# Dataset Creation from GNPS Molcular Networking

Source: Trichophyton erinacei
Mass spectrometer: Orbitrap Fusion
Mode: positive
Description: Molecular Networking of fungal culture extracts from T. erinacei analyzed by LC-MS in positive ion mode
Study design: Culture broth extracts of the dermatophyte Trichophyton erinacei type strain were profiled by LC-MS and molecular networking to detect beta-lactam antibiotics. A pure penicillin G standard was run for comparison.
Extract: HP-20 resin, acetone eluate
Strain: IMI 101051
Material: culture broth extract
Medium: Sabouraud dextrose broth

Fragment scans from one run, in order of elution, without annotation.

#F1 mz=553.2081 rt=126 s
# +++ (>50%)
456.240 286.116
# ++ (10-50%)
466.228 457.158 450.016 382.111 365.103 343.223 287.147 189.010
# + (<10%)
536.350 535.120 534.320 525.125 518.387 517.316 488.141 467.262 465.185 382.992 381.111 344.954 344.331 337.107 325.041 277.997 269.058 268.013 250.953 211.054 190.104 171.118

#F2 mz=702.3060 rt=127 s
# +++ (>50%)
685.241 684.228 666.207 478.200 418.105
# ++ (10-50%)
686.264 683.106 678.930 667.290 647.998 639.053 637.194 636.223 635.188 588.936 588.116 558.216 537.477 531.976 511.026 479.104 475.140 460.138 417.102 413.247 326.857
# + (<10%)
672.652 655.158 654.021 614.287 531.011 473.997 450.240 439.095 420.300 277.127

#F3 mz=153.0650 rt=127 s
# +++ (>50%)
125.143 84.005
# ++ (10-50%)
82.048 70.056
# + (<10%)
135.980 135.070 124.097 111.070 110.044 108.146

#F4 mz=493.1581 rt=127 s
# +++ (>50%)
475.141
# ++ (10-50%)
476.204 474.082 465.177 457.108 455.988 427.119 426.093 424.095 250.090
# + (<10%)
485.123 466.094 464.093 461.238 450.071 448.225 447.050 445.099 444.300 439.199 435.762 428.963 422.113 418.390 410.104 398.179 396.101 379.194 378.116 349.200 338.097 331.234 323.111 295.028 286.084 241.137

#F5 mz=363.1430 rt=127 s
# +++ (>50%)
345.147 297.183
# ++ (10-50%)
346.109 344.164 327.106
# + (<10%)
336.249 335.166 334.133 328.138 326.133 318.131 316.164 315.061 314.062 303.193 298.040 296.105 285.168 277.077 246.976 238.016 220.064 219.106 218.121 195.089

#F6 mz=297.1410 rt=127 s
# +++ (>50%)
279.094 251.117 184.047 164.099
# ++ (10-50%)
280.024 254.139 253.083 250.142 233.074 229.083 210.157 201.206 197.067 196.001 185.107 183.128 136.062 110.119
# + (<10%)
280.845 278.187 268.151 249.105 235.998 235.029 224.144 210.994 208.130 198.045 173.023 164.868 161.100 155.115 151.968 151.096 150.019 135.093

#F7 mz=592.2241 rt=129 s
# +++ (>50%)
574.172 250.154
# ++ (10-50%)
575.210 573.244 565.161 564.176 557.083 556.154 555.175 535.245 526.053 495.261 477.210 382.178 343.164 308.095 251.053 222.188
# + (<10%)
582.932 561.003 548.126 546.328 545.097 536.261 527.085 525.081 517.208 496.145 479.143 447.130 438.175 430.051 429.137 420.275 286.107 268.120

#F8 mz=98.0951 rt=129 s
# +++ (>50%)
68.012
# ++ (10-50%)
81.012 70.073 57.001 56.036
# + (<10%)
71.044

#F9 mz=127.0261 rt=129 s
# +++ (>50%)
99.043 68.944
# ++ (10-50%)
109.098 97.088 85.080 54.929
# + (<10%)
98.080 83.976 80.920 70.999

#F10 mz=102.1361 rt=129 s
# +++ (>50%)
85.025 84.116
# ++ (10-50%)
55.969
# + (<10%)
73.966 67.008 56.968

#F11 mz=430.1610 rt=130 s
# +++ (>50%)
412.169 364.182
# ++ (10-50%)
413.083 411.251 394.153 376.200 315.156
# + (<10%)
395.114 365.153 352.147 342.900 341.999 297.189 286.080

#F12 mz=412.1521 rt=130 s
# +++ (>50%)
394.180 364.127
# ++ (10-50%)
395.129 393.209 376.163 365.027 297.108
# + (<10%)
382.098 376.971 375.273 365.989 363.277 352.103 295.021 286.186 279.005 269.079 261.122 212.899

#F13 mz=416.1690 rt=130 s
# +++ (>50%)
398.171
# ++ (10-50%)
397.138 350.131
# + (<10%)
399.086 380.133 379.128 349.113 301.041 272.127

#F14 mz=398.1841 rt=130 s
# +++ (>50%)
350.128
# ++ (10-50%)
380.148 362.154
# + (<10%)
381.132 379.141 351.079 349.148 295.223 287.137 277.119

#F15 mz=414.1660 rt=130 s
# +++ (>50%)
396.194
# ++ (10-50%)
397.145 378.178 348.114 270.121
# + (<10%)
379.080 368.051 366.125 360.119 354.089 348.897 325.090 299.128

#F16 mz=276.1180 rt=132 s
# +++ (>50%)
258.108
# ++ (10-50%)
248.171 247.242 230.139 132.098
# + (<10%)
258.976 257.320 249.036 231.102 169.110 144.121 136.105 86.088

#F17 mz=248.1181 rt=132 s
# +++ (>50%)
230.158 144.084
# ++ (10-50%)
231.218 221.041 220.014 203.158 202.137 132.003 87.983
# + (<10%)
232.125 219.086 216.976 212.066 204.201 201.067 192.176 188.173 180.057 162.031 159.976 158.103 150.190 148.015 145.024 136.100 115.932 111.993

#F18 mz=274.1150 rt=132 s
# +++ (>50%)
247.132
# ++ (10-50%)
257.081 256.102 246.078 226.056 219.034 191.114 169.030 146.015 136.002
# + (<10%)
247.848 244.982 237.990 232.056 231.010 230.094 228.027 227.020 219.860 215.071 214.044 211.149 209.982 202.029 194.109 193.055 192.137 182.064 174.111 167.050 163.145 152.042 147.032 141.160 130.150 84.014

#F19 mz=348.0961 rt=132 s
# +++ (>50%)
330.091 329.133
# ++ (10-50%)
331.047 320.057 319.152 312.020 304.106 302.139 299.129 281.129 203.146
# + (<10%)
318.126 311.230 305.130 303.111 301.126 300.109 293.182 292.060 289.020 288.170 287.127 284.278 283.071 282.179 274.128 268.834 264.914 234.060 232.052 231.081 222.977 215.078 205.215 204.045 190.989

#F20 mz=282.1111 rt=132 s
# +++ (>50%)
264.103 121.103
# ++ (10-50%)
265.088 253.087 236.146 162.027 150.063 144.084
# + (<10%)
263.095 255.085 254.086 252.100 251.035 246.098 238.045 236.999 235.057 234.140 223.069 222.118 218.147 208.132 204.065 192.062 180.074 162.901 155.093 145.098 138.114 122.061 115.136 96.985 93.048 91.025

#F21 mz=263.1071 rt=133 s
# +++ (>50%)
235.116
# ++ (10-50%)
246.127 245.100 236.081 218.111 178.977 166.027 154.970 153.024 144.049 139.114 138.098 125.114 120.994 111.014 108.981
# + (<10%)
244.067 234.091 230.989 220.000 216.992 216.151 206.986 195.005 193.959 191.128 188.967 176.940 167.132 165.062 151.000 126.129 111.989 96.970 96.003 81.025

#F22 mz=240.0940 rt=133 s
# +++ (>50%)
223.039
# ++ (10-50%)
222.184 221.101 212.128 211.165 196.145 195.020 148.979 130.025 108.062
# + (<10%)
223.938 213.065 209.981 203.043 198.111 197.135 194.065 193.194 192.083 184.057 180.931 179.901 178.991 176.178 168.089 166.062 164.881 150.028 138.104 129.035 108.999 84.042

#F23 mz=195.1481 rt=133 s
# +++ (>50%)
168.109 167.147
# ++ (10-50%)
166.152 126.169 98.072
# + (<10%)
178.044 177.015 165.125 151.058 150.093 149.122 148.108 125.093 99.038 97.087 71.030 70.060

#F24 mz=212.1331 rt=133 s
# +++ (>50%)
195.096 194.092 182.153 166.126 128.046
# ++ (10-50%)
193.123 184.965 184.025 183.119 168.102 167.079 165.067 138.056 129.101 126.002 109.843 98.078 97.045 86.058 84.071
# + (<10%)
196.151 156.058 154.090 152.007 148.104 136.075 130.065 124.112 122.072 121.156 111.915 110.947 100.003 99.104 96.081 85.068

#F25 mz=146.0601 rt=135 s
# +++ (>50%)
118.102
# ++ (10-50%)
127.101 118.955 117.117 116.028 91.035 87.875 85.975

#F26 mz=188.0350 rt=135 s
# +++ (>50%)
160.023
# ++ (10-50%)
170.126 160.990 146.044 142.118
# + (<10%)
169.004 159.052 153.065 143.937 94.979 83.956 81.069

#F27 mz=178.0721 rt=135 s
# +++ (>50%)
160.064 150.050 82.009 70.060
# ++ (10-50%)
160.991 150.978 149.030 136.935 136.061 135.115 134.046 121.950 120.156 118.068
# + (<10%)
158.974 147.071 146.152 132.976 125.905 117.025 98.005 93.869 92.893 91.990 80.974

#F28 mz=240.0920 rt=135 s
# +++ (>50%)
223.088
# ++ (10-50%)
222.120 212.108 211.113 149.001 130.021 108.094
# + (<10%)
221.132 212.997 210.141 198.063 197.059 196.144 195.123 194.111 193.076 192.048 180.091 168.139 129.083 84.058

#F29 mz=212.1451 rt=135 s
# +++ (>50%)
195.140 194.162 182.169 128.129 84.103
# ++ (10-50%)
193.204 183.165 170.111 168.083 166.162 165.057 164.079 156.002 152.031 138.037 129.038 110.142 97.061
# + (<10%)
185.052 184.062 170.949 147.996 142.040 130.115 127.004 126.012 125.091 124.084 122.975 122.061 120.119 111.039 108.115 96.076 86.100 82.043

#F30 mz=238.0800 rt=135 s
# +++ (>50%)
220.142 210.138 192.105
# ++ (10-50%)
221.122 211.088 209.149 208.128 197.021 196.099 194.075 193.096 182.060 180.080 179.014 178.097 168.101 164.021 150.018 138.054 109.009
# + (<10%)
222.134 203.038 202.189 195.105 176.969 174.102 167.099 166.037 152.169 149.116 148.103 137.048 133.033 125.973 96.966 69.986
